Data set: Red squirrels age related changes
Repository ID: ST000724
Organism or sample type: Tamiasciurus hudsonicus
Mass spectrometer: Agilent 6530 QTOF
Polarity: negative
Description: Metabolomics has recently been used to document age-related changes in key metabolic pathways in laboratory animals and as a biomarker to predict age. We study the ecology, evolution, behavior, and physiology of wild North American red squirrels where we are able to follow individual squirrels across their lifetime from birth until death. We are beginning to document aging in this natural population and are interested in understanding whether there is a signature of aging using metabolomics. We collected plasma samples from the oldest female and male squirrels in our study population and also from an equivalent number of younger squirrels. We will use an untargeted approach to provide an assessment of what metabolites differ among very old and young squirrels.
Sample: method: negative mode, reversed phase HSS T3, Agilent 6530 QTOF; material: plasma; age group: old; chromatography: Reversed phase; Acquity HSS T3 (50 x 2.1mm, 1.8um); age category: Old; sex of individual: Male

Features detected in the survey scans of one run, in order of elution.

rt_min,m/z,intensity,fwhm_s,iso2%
23.02,410.178,5.9e3,4,-
23.02,760.477,3.6e3,5,-
23.02,891.549,2.2e3,8,-
23.02,440.213,1.8e3,7,-
23.02,764.485,1.7e3,8,-
23.02,585.187,1.6e3,3,-
23.02,944.555,1.6e3,13,-
23.02,473.362,1.3e3,2,-
23.03,876.559,7.8e3,8,-
23.03,866.538,2.6e3,3,-
23.03,852.538,2.5e3,5,-
23.04,443.292,5.9e3,4,-
23.04,678.453,4.8e3,4,-
23.04,901.562,4.2e3,4,-
23.04,622.412,3.4e3,4,-
23.04,838.524,2.5e3,29,-
23.04,929.561,1.8e3,12,-
23.04,986.547,1.4e3,8,-
23.04,954.543,1.3e3,11,-
23.05,337.235,6.9e3,3,-
23.05,615.537,4.9e3,4,-
23.05,826.513,4.6e3,8,-
23.05,417.182,4.0e3,3,-
23.05,713.519,3.7e3,4,-
23.05,456.190,3.6e3,3,-
23.05,910.579,2.3e3,6,-
23.05,970.541,2.0e3,8,-
23.05,893.553,1.8e3,17,-
23.05,315.254,1.7e3,5,-
23.05,680.448,1.7e3,6,-
23.06,666.451,4.8e3,2,-
23.06,772.493,4.0e3,4,-
23.06,398.177,3.6e3,3,-
23.06,703.490,3.0e3,5,-
23.06,774.514,2.4e3,8,-
23.06,817.539,1.9e3,12,-
23.06,746.488,1.7e3,8,-
23.06,369.175,1.7e3,3,-
23.06,837.543,1.6e3,4,-
23.06,587.193,1.6e3,5,-
23.06,652.449,1.5e3,3,-
23.06,950.565,1.5e3,12,-
23.06,922.553,1.4e3,23,-
23.07,796.513,6.6e3,4,-
23.07,704.476,4.1e3,3,-
23.07,705.477,3.4e3,3,36
23.07,375.252,7.4e3,3,-
23.07,653.553,3.7e3,3,-
23.07,494.200,2.8e3,3,-
23.07,742.487,2.7e3,2,101
23.07,714.518,1.9e3,4,-
23.07,718.458,1.6e3,11,-
23.07,611.200,1.4e3,3,-
23.07,799.509,1.3e3,6,-
23.08,778.558,4.6e3,4,-
23.08,455.200,4.4e3,3,-
23.08,436.191,3.3e3,3,-
23.08,794.501,2.5e3,12,-
23.08,786.504,1.5e3,5,-
23.08,426.168,1.4e3,3,-
23.08,730.482,1.4e3,5,-
23.08,487.310,1.3e3,4,-
23.09,918.567,7.3e3,12,-
23.09,882.546,3.3e3,15,-
23.09,463.375,2.7e3,3,-
23.09,908.548,1.9e3,18,-
23.10,891.538,2.5e3,10,-
23.10,820.525,1.8e3,5,-
23.10,958.512,1.7e3,5,-
23.10,499.361,1.6e3,3,-
23.11,784.485,1.9e3,6,-
23.11,807.555,1.3e3,5,-
23.12,968.530,3.7e3,9,-
23.12,751.618,1.7e3,3,-
23.12,435.346,1.4e3,2,-
23.12,357.280,3.1e3,3,-
23.12,928.561,2.7e3,11,-
23.12,725.514,1.3e3,7,-
23.13,798.527,7.1e3,4,-
23.13,800.538,3.6e3,5,41
23.13,363.252,3.5e3,3,-
23.13,424.195,2.9e3,4,-
23.13,482.201,2.2e3,3,-
23.13,443.196,2.1e3,3,-
23.13,597.358,1.5e3,3,-
23.13,425.200,1.4e3,4,-
23.13,847.536,1.4e3,3,-
23.14,864.565,2.9e3,7,-
23.14,231.931,2.8e3,10,-
23.14,776.541,1.9e3,2,-
23.14,610.407,1.6e3,4,-
23.14,806.550,1.6e3,7,-
23.14,414.169,1.3e3,3,-
23.15,848.535,6.8e3,5,-
23.15,926.545,5.3e3,6,-
23.15,770.498,3.6e3,6,-
23.15,136.894,1.5e3,5,-
23.15,917.543,1.4e3,3,-
23.16,846.541,2.9e3,3,-
23.17,173.958,4.5e3,9,-
